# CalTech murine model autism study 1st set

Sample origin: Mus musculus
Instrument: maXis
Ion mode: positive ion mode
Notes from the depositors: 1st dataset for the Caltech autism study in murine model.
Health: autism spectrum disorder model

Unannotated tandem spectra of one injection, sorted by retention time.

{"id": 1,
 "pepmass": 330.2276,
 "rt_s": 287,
 "peak_list": [[81.0678, 459], [85.0315, 858], [86.0944, 1417], [97.0613, 459], [109.0987, 1496], [114.0662, 579], [117.0968, 519], [120.0836, 539], [127.1075, 1018], [129.1006, 439], [138.0164, 519], [141.1247, 918], [144.1037, 579], [157.0460, 699], [161.0777, 499], [169.1248, 559], [171.1154, 479], [172.0225, 539], [212.0714, 459], [216.1063, 839], [232.8475, 638], [233.1569, 559], [234.9748, 459], [242.1364, 798], [253.1365, 1158], [254.1486, 479], [257.0034, 659], [259.1028, 659], [260.1909, 419], [271.1551, 858], [280.0100, 519], [288.1303, 419], [315.9683, 419], [318.1769, 539], [328.1827, 638], [330.2290, 9999]]}

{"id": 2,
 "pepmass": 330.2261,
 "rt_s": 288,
 "peak_list": [[81.0746, 1230], [85.0274, 874], [86.0966, 679], [90.0006, 485], [110.0753, 842], [126.0217, 1036], [127.0950, 906], [135.0033, 550], [144.1025, 809], [149.1302, 615], [156.0734, 615], [165.0576, 745], [195.0855, 615], [203.0208, 518], [209.0087, 615], [223.0349, 842], [239.0410, 518], [241.0835, 874], [259.2254, 1165], [261.1591, 583], [263.0319, 550], [273.1199, 583], [275.1690, 518], [283.0291, 971], [284.1451, 1036], [285.1118, 874], [293.0155, 777], [296.1121, 745], [299.0526, 809], [300.1396, 583], [303.1443, 712], [304.1505, 777], [313.1400, 745], [328.1684, 550], [328.2202, 777], [330.2282, 9999]]}

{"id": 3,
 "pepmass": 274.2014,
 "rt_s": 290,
 "peak_list": [[85.0269, 2444], [86.9807, 513], [131.1004, 308], [133.1005, 376], [139.0190, 496], [144.1037, 513], [147.0661, 359], [149.0086, 290], [170.0325, 478], [182.9778, 376], [183.0000, 427], [187.0247, 513], [189.0318, 632], [195.0331, 410], [203.1742, 359], [211.9804, 410], [213.1472, 444], [214.1539, 342], [215.1247, 1042], [216.0754, 461], [216.1259, 803], [223.0614, 547], [228.1414, 188], [230.0821, 359], [231.9863, 513], [234.0092, 547], [248.1371, 427], [256.0610, 205], [268.0857, 188], [270.9284, 342], [271.9972, 256], [272.2218, 615], [274.2025, 9999]]}

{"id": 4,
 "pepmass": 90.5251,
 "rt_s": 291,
 "peak_list": [[77.9983, 3945], [87.0031, 9999], [87.4992, 408], [88.0068, 1088]]}

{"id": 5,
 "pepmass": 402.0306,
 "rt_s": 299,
 "peak_list": [[86.0977, 1083], [99.9878, 573], [129.1255, 552], [130.0620, 701], [148.0717, 531], [172.9886, 637], [176.9847, 1189], [177.9865, 679], [182.0508, 658], [187.0869, 849], [193.0179, 594], [199.0081, 658], [200.1065, 658], [212.0959, 531], [221.0219, 637], [230.0948, 722], [279.0059, 531], [281.0509, 743], [287.0893, 743], [297.0573, 679], [299.0602, 2378], [317.0656, 1550], [332.9940, 594], [354.1241, 531], [355.1755, 637], [361.0026, 3545], [362.0081, 1485], [370.0106, 573], [378.3004, 531], [379.0141, 9999], [380.0110, 1040], [382.1615, 573], [388.4765, 679], [390.1457, 573], [397.0226, 955], [400.3283, 764]]}

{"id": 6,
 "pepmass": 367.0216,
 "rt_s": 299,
 "peak_list": [[130.0850, 812], [135.0044, 1107], [143.0511, 1255], [144.9866, 1955], [158.1148, 996], [161.1086, 775], [167.0086, 701], [169.1311, 886], [183.0999, 922], [184.0693, 922], [197.0895, 664], [207.1356, 701], [212.0298, 1070], [212.1228, 996], [219.0831, 922], [230.1226, 812], [232.0749, 812], [235.0359, 959], [249.8233, 959], [252.1697, 812], [255.1535, 1218], [260.0445, 701], [263.0644, 664], [264.0579, 738], [264.0901, 1328], [268.0883, 664], [271.0445, 812], [287.0648, 6274], [288.0651, 886], [300.0697, 775], [319.1425, 886], [337.1263, 1107], [337.2014, 1218], [365.1469, 1070], [365.1919, 3506], [367.0189, 9999]]}

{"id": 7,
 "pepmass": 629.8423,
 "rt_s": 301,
 "peak_list": [[86.0950, 9999], [101.0692, 2480], [120.0765, 2772], [129.0997, 4013], [136.0729, 3575], [157.1384, 2554], [187.1424, 2991], [199.1431, 3357], [200.1451, 3502], [202.1243, 2699], [209.0903, 2699], [213.0906, 3210], [229.1150, 3868], [281.1285, 2554], [313.1881, 2699], [331.8426, 2917], [365.8097, 2699], [398.1747, 3357], [411.6581, 2699], [425.7431, 2772], [437.1842, 2627], [458.3168, 2699], [517.5649, 2699], [529.7772, 3428], [553.9152, 3210], [576.5428, 2917], [584.1816, 2846], [584.5349, 3502], [596.2280, 2554], [598.0429, 2699], [609.3372, 2991], [621.4324, 2991], [624.9574, 2699], [626.3459, 4671], [627.3857, 3138], [627.9834, 5398]]}

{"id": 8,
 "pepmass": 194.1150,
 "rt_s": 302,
 "peak_list": [[110.9621, 1115], [135.0430, 2732], [151.0479, 1115], [153.9780, 692], [162.0422, 2461], [175.0144, 1230], [175.0448, 846], [183.0010, 577], [194.1153, 9999]]}

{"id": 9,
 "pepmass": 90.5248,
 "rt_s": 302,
 "peak_list": [[77.9982, 2451], [87.0033, 9999], [87.5013, 1254], [88.7045, 362]]}

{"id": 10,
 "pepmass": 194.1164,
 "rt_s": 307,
 "peak_list": [[89.0572, 2954], [99.9731, 1061], [120.0775, 2084], [125.0971, 1212], [131.0016, 1023], [135.0038, 720], [135.0423, 2802], [139.0753, 871], [143.0865, 833], [153.9768, 682], [166.0949, 720], [171.0078, 985], [171.9869, 1515], [191.0894, 720], [194.1143, 9999]]}

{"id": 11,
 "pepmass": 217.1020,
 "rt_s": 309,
 "peak_list": [[115.0445, 544], [115.9576, 837], [128.9842, 1339], [129.0674, 1632], [132.9563, 1046], [133.9263, 1715], [134.9589, 460], [150.0447, 1255], [161.1012, 1380], [164.0393, 1130], [164.0647, 753], [164.9620, 879], [175.0152, 1255], [175.9798, 920], [193.0001, 879], [197.7912, 837], [217.1029, 9999]]}

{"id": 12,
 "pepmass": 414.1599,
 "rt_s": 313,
 "peak_list": [[122.0261, 9999], [126.0498, 1055], [128.0316, 767], [178.0899, 911], [196.2323, 887], [197.0808, 792], [197.1095, 815], [224.0844, 839], [225.1237, 983], [226.1218, 1223], [233.1139, 1390], [239.1163, 1127], [240.1246, 2759], [241.9908, 959], [247.1236, 815], [254.1279, 3237], [261.1294, 815], [275.1256, 4365], [284.1268, 1750], [293.1371, 5849], [294.1424, 1103], [299.1406, 2182], [300.6869, 1031], [303.1305, 767], [317.6837, 815], [320.8983, 1223], [348.1379, 887], [361.1894, 863], [369.0844, 839], [375.1301, 767], [404.1567, 839], [412.1909, 5322], [412.4622, 839]]}

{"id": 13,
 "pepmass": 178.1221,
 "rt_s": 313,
 "peak_list": [[98.9759, 817], [113.8954, 662], [119.0479, 2878], [130.9982, 934], [141.0193, 934], [152.0177, 1167], [158.9959, 934], [161.0212, 701], [178.1236, 9999]]}

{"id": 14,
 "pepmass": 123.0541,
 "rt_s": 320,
 "peak_list": [[91.0172, 248], [99.9459, 174], [106.0290, 240], [113.9610, 1010], [123.0541, 9999]]}

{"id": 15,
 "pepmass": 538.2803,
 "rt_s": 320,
 "peak_list": [[126.0227, 209], [129.1001, 253], [147.1119, 360], [148.0019, 6264], [161.1336, 316], [177.1024, 209], [213.1604, 205], [248.0745, 200], [363.2442, 224], [377.8524, 200], [395.2444, 195], [399.7253, 205], [412.2695, 429], [413.2605, 312], [464.2690, 200], [482.2849, 336], [484.2523, 579], [486.2466, 263], [490.1983, 244], [490.7486, 263], [498.4959, 682], [499.2592, 287], [501.3706, 200], [502.2531, 2109], [503.2652, 555], [504.2600, 326], [509.2635, 482], [510.0049, 380], [512.9485, 190], [518.2408, 395], [520.2653, 1806], [521.2711, 570], [536.2446, 229], [538.2810, 9999]]}

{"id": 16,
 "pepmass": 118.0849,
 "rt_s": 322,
 "peak_list": [[98.9932, 559], [115.0571, 586], [116.0641, 950], [118.0854, 9999]]}

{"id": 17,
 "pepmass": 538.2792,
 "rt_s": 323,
 "peak_list": [[120.0802, 258], [126.0201, 360], [145.0594, 294], [148.0033, 7333], [149.0025, 412], [247.1479, 338], [257.1598, 243], [268.1069, 265], [279.1795, 280], [359.2245, 265], [360.2351, 331], [368.1832, 258], [395.2877, 243], [412.2775, 272], [462.2694, 309], [463.8839, 287], [470.2711, 346], [471.9530, 302], [480.2765, 338], [482.2770, 662], [483.2786, 824], [484.2090, 250], [484.2430, 920], [485.2433, 449], [498.4130, 331], [498.4954, 1052], [502.2594, 4643], [503.2625, 464], [504.2541, 353], [510.5205, 272], [520.2629, 2289], [520.3229, 294], [525.5123, 280], [527.2534, 258], [532.2372, 250], [538.2814, 9999]]}

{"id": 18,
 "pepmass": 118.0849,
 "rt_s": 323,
 "peak_list": [[110.9856, 519], [114.9995, 1592], [115.0512, 865], [118.0857, 9999]]}

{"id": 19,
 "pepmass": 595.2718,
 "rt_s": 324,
 "peak_list": [[86.0942, 346], [129.1017, 1002], [185.1249, 698], [227.1022, 364], [500.2075, 555], [518.2176, 1252], [519.2288, 549], [536.2350, 1258], [538.2309, 465], [554.2451, 9999], [555.2494, 2859], [556.2496, 1068], [572.2545, 1384], [573.2607, 531], [574.2748, 394], [592.9974, 376]]}

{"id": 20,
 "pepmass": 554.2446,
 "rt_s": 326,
 "peak_list": [[124.0099, 171], [159.1084, 158], [201.1004, 140], [214.9913, 257], [223.9905, 271], [254.1402, 207], [261.0830, 149], [262.0214, 171], [281.0570, 144], [356.0812, 194], [357.1503, 180], [358.1605, 194], [386.1291, 144], [418.1710, 758], [422.1687, 144], [450.2547, 153], [477.2370, 149], [480.2091, 149], [490.2103, 140], [500.2160, 374], [501.2197, 429], [509.2335, 167], [518.2294, 1277], [519.1990, 329], [519.2426, 320], [520.0254, 198], [531.2198, 158], [536.2386, 2632], [537.2395, 1124], [537.9869, 176], [538.2325, 397], [538.2803, 239], [550.9382, 207], [551.2800, 162], [552.1765, 149], [554.2458, 9999]]}

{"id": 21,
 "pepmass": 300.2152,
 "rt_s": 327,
 "peak_list": [[85.0258, 2866], [99.9860, 1233], [104.0507, 933], [104.1126, 1067], [139.1000, 833], [144.0979, 933], [148.1171, 1000], [157.0493, 867], [157.1193, 1600], [177.0417, 900], [181.9907, 700], [184.9406, 767], [193.1189, 1000], [196.9675, 1200], [209.1488, 700], [213.0956, 1333], [213.1299, 867], [215.1043, 800], [230.1000, 700], [241.1467, 2267], [253.1587, 867], [254.0938, 900], [256.9664, 1067], [260.9612, 967], [263.7354, 833], [263.8127, 1166], [264.2286, 967], [270.0502, 666], [281.1694, 767], [288.1233, 933], [290.1508, 1367], [292.2199, 1200], [296.9366, 833], [298.1717, 800], [298.2704, 700], [300.2188, 9999]]}

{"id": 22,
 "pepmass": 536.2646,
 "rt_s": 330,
 "peak_list": [[87.0648, 350], [126.0187, 407], [132.1019, 635], [133.1049, 360], [137.0832, 388], [148.0037, 4829], [150.0000, 312], [184.1189, 407], [198.1373, 379], [215.1692, 464], [294.2318, 341], [308.2437, 398], [333.0332, 312], [353.2436, 388], [385.4547, 350], [393.2418, 871], [399.2959, 331], [410.0269, 398], [411.2533, 2868], [412.2494, 1307], [471.2866, 407], [478.2581, 597], [479.2058, 483], [479.2600, 1903], [480.2645, 2008], [498.2578, 341], [500.2507, 786], [515.2803, 388], [516.2062, 369], [516.2740, 474], [516.3102, 511], [518.2480, 1648], [518.2852, 597], [519.2755, 312], [533.3175, 350], [536.2655, 9999]]}

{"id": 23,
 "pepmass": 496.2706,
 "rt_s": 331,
 "peak_list": [[86.0949, 1064], [87.0988, 903], [120.0725, 1064], [121.0989, 936], [126.0208, 7548], [126.9991, 903], [147.1179, 1129], [155.0822, 1064], [157.0991, 968], [171.1102, 1258], [172.1197, 1484], [180.0321, 1129], [217.1629, 1000], [223.1456, 1290], [226.1285, 1000], [245.1688, 1097], [259.1602, 1000], [267.1771, 1225], [269.1829, 1032], [325.2446, 1032], [335.2399, 2549], [336.2377, 1032], [343.1039, 968], [353.1995, 1097], [353.2443, 3259], [422.0959, 1161], [427.6880, 968], [434.2545, 1355], [460.2452, 1871], [467.5429, 1129], [472.6549, 1129], [478.2636, 6708], [479.2684, 1516], [494.1727, 1225], [494.5987, 968], [496.2644, 9999]]}

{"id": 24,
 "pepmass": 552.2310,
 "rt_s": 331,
 "peak_list": [[120.0796, 451], [142.0730, 521], [145.0676, 465], [148.0069, 591], [181.0681, 451], [213.1602, 451], [227.1177, 451], [307.2443, 633], [411.2492, 633], [418.1723, 1211], [453.1937, 507], [467.1527, 535], [478.2185, 507], [478.2677, 1620], [479.2628, 620], [496.2702, 662], [497.2545, 507], [500.2435, 1099], [501.2377, 732], [506.1630, 549], [514.2829, 1295], [515.2788, 958], [516.2148, 535], [518.2474, 1549], [519.4976, 535], [526.9830, 535], [532.2886, 1352], [534.2209, 901], [535.2360, 493], [536.2700, 1324], [539.5106, 493], [540.5090, 479], [545.8041, 465], [549.5756, 465], [550.2496, 944], [552.2281, 9999]]}

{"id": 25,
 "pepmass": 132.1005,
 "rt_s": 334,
 "peak_list": [[82.9824, 887], [86.0942, 5620], [87.0974, 752], [90.9025, 511], [114.9653, 699], [132.1011, 9999]]}

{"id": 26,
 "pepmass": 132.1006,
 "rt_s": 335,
 "peak_list": [[86.0968, 9999], [98.9754, 1448], [112.0086, 1357], [120.0219, 1177], [120.9979, 543], [132.1018, 5068]]}

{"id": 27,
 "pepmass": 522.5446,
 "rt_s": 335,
 "peak_list": [[86.0953, 7948], [129.1026, 5283], [131.0790, 2871], [132.0810, 2153], [146.1256, 2256], [159.0786, 6357], [171.0752, 3025], [173.1255, 2512], [187.1094, 2153], [201.1210, 4152], [209.0766, 2307], [216.1325, 2204], [226.1198, 3076], [258.0987, 2307], [324.6638, 2461], [374.2189, 2461], [468.1828, 2768], [472.2687, 2256], [484.7834, 2358], [489.6893, 2051], [497.2119, 2102], [498.4899, 5283], [507.7720, 2153], [508.2905, 3896], [514.0363, 2820], [517.7938, 2563], [518.0429, 4973], [522.5475, 9999]]}

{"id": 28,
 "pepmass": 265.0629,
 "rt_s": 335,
 "peak_list": [[86.9851, 979], [93.0245, 1106], [133.0733, 1915], [144.9863, 1575], [161.0227, 809], [161.0725, 851], [162.0706, 1149], [180.0582, 809], [219.0568, 4128], [219.0949, 809], [249.0694, 723], [260.1666, 511], [265.0617, 9999]]}

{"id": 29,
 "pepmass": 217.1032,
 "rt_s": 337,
 "peak_list": [[85.0639, 845], [107.0847, 809], [109.1003, 956], [121.1015, 735], [128.1113, 1471], [129.9809, 735], [130.1341, 882], [130.9866, 515], [150.9635, 1581], [156.9842, 845], [158.0067, 662], [158.0763, 404], [162.9931, 1103], [163.1141, 1103], [163.1466, 809], [174.9487, 625], [176.9704, 735], [180.1507, 551], [181.1584, 1507], [184.0401, 1103], [187.9872, 1250], [192.9976, 698], [198.1863, 1103], [211.1201, 662], [217.1033, 9999]]}

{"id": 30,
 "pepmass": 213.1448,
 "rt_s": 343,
 "peak_list": [[125.9859, 1199], [130.0785, 1130], [130.9802, 1438], [130.9988, 651], [131.9296, 788], [134.9879, 925], [143.9947, 651], [147.1160, 1610], [149.9384, 856], [154.9268, 479], [156.1452, 753], [170.0629, 856], [173.0118, 993], [177.0104, 1267], [183.0995, 788], [184.9981, 616], [189.9696, 582], [190.0209, 959], [190.0615, 1130], [191.9802, 685], [195.1272, 1644], [196.0939, 1027], [196.1146, 959], [199.0162, 890], [213.1418, 9999]]}

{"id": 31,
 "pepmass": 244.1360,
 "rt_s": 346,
 "peak_list": [[85.0094, 576], [86.0023, 384], [99.0215, 403], [121.0999, 576], [121.1121, 614], [127.0412, 595], [127.0910, 269], [132.0117, 845], [140.1096, 269], [140.1456, 345], [152.1358, 403], [154.1107, 403], [155.0859, 1439], [158.0112, 345], [161.0087, 403], [164.0600, 768], [177.0211, 384], [180.9839, 576], [193.1601, 480], [193.9963, 345], [201.9951, 460], [202.7763, 403], [203.0551, 921], [203.9929, 557], [205.0184, 979], [221.9885, 480], [222.0187, 480], [227.0506, 384], [227.1103, 864], [228.1063, 691], [240.9909, 576], [244.1348, 9999]]}

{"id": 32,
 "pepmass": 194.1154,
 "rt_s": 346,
 "peak_list": [[98.9770, 815], [121.0826, 674], [135.0466, 2754], [136.0446, 955], [137.0465, 731], [143.9370, 421], [149.0175, 1124], [153.0051, 1377], [167.0296, 899], [194.1154, 9999]]}

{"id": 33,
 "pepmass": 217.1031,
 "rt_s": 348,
 "peak_list": [[98.9749, 2210], [100.1001, 553], [121.0147, 854], [135.9631, 1005], [146.9983, 1156], [147.0304, 804], [149.0136, 1356], [153.9741, 1407], [154.0346, 1356], [155.9753, 1105], [156.0613, 1457], [157.9897, 1306], [176.0389, 1356], [176.9717, 2261], [177.0061, 754], [181.0559, 2110], [182.0820, 1809], [185.1151, 1859], [190.0176, 1055], [190.1269, 1306], [195.0450, 1105], [195.9938, 1055], [198.0576, 1256], [199.0410, 1005], [199.0843, 954], [204.0261, 1709], [211.0905, 603], [212.9889, 1206], [217.1053, 9999]]}

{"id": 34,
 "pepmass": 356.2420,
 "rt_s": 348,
 "peak_list": [[81.0673, 1106], [84.0803, 1149], [120.0797, 936], [123.1114, 979], [135.1159, 1744], [140.1435, 1234], [155.0029, 1191], [155.0493, 723], [159.0081, 766], [159.1150, 809], [175.0069, 809], [176.9293, 936], [183.0710, 1489], [185.0542, 766], [187.0557, 893], [225.0269, 1660], [243.0455, 1532], [248.0491, 936], [248.1427, 809], [249.0177, 851], [256.2318, 893], [257.0328, 1277], [264.1169, 1446], [269.1324, 1277], [275.9581, 1319], [286.0677, 851], [296.8815, 1404], [297.1324, 1277], [327.1396, 1489], [328.4095, 1064], [336.1732, 893], [341.2410, 1660], [343.0374, 893], [354.0124, 936], [354.1611, 851], [356.2383, 9999]]}

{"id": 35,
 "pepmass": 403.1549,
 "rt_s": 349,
 "peak_list": [[114.0472, 1136], [122.0263, 3029], [130.0674, 1099], [208.0959, 1250], [222.0016, 1061], [222.1082, 1136], [222.9951, 1326], [226.1015, 1061], [229.1188, 2235], [231.1232, 1136], [240.1031, 1136], [241.1227, 2235], [243.1212, 2575], [244.0837, 1288], [249.0896, 1136], [252.1249, 5532], [253.0809, 1099], [264.1193, 1363], [268.1086, 2159], [280.1169, 1174], [282.1376, 9999], [283.0893, 1401], [288.1121, 1401], [298.1233, 3674], [299.1487, 1326], [300.9120, 1326], [320.1405, 1817], [343.1489, 2348], [344.1804, 1099], [346.8404, 1136], [361.2793, 1023], [362.0000, 1212], [371.0038, 1136], [389.1944, 1136], [394.6533, 1061]]}

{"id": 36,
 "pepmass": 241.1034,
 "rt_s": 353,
 "peak_list": [[97.0641, 681], [98.9748, 1234], [137.0316, 511], [139.0717, 468], [140.0009, 383], [141.1263, 404], [158.0116, 2234], [158.9966, 660], [177.0202, 489], [177.9576, 489], [188.0176, 362], [195.0152, 809], [199.9968, 596], [200.0240, 1021], [218.0337, 617], [224.1495, 553], [241.1040, 9999]]}

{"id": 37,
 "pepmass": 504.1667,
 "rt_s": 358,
 "peak_list": [[107.9928, 1350], [130.0502, 3169], [142.0396, 879], [145.0585, 1595], [196.1169, 716], [210.0153, 859], [211.0222, 1514], [221.2673, 736], [224.0913, 839], [227.1168, 1411], [239.1158, 798], [264.0233, 1288], [265.0249, 920], [266.1243, 859], [267.1088, 859], [287.1300, 777], [287.1497, 777], [299.1337, 859], [300.1447, 777], [313.1624, 1125], [337.1639, 1063], [339.0563, 5214], [340.0596, 2903], [386.1015, 1043], [415.1793, 736], [459.0440, 757], [461.1623, 1063], [461.5450, 736], [463.1894, 879], [474.0808, 777], [474.2000, 757], [475.2152, 757], [477.2238, 920], [481.2490, 920], [493.2379, 1186], [504.1658, 9999]]}

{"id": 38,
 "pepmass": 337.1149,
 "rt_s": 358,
 "peak_list": [[85.0270, 1130], [93.0697, 837], [117.0696, 1046], [118.0637, 1171], [129.0708, 1548], [131.0815, 962], [135.0006, 1004], [163.9856, 962], [169.0615, 1255], [180.9615, 711], [188.0708, 920], [189.0305, 920], [193.0151, 795], [205.1567, 669], [216.9939, 837], [221.1275, 1715], [232.9667, 920], [235.1549, 627], [240.0495, 1088], [258.1073, 669], [259.1602, 711], [273.0173, 1297], [283.9467, 1046], [294.1400, 1255], [296.8595, 920], [300.9216, 920], [334.9235, 795], [335.1359, 1465], [337.1169, 9999]]}

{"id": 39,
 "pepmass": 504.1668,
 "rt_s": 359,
 "peak_list": [[127.0506, 2590], [174.0119, 1545], [179.0497, 1954], [199.1210, 1545], [206.0478, 1590], [210.0154, 3454], [210.1616, 1455], [211.0159, 3000], [213.0087, 1909], [222.0999, 1500], [237.0722, 1409], [237.1014, 1318], [243.0416, 2773], [250.1171, 1727], [257.0768, 1273], [267.1707, 1999], [290.1344, 1455], [307.9161, 1409], [338.1456, 3501], [339.0512, 4272], [340.0611, 2817], [341.0631, 1318], [347.1894, 1455], [350.9684, 1273], [369.1703, 1273], [371.0930, 2228], [436.6932, 1772], [438.5264, 1363], [457.9971, 2409], [460.7527, 1363], [461.1664, 1455], [463.2149, 1545], [474.2321, 1363], [491.7212, 1363], [501.2322, 3408], [504.1652, 9999]]}

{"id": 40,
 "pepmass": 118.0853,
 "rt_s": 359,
 "peak_list": [[98.9511, 1069], [118.0836, 9999]]}
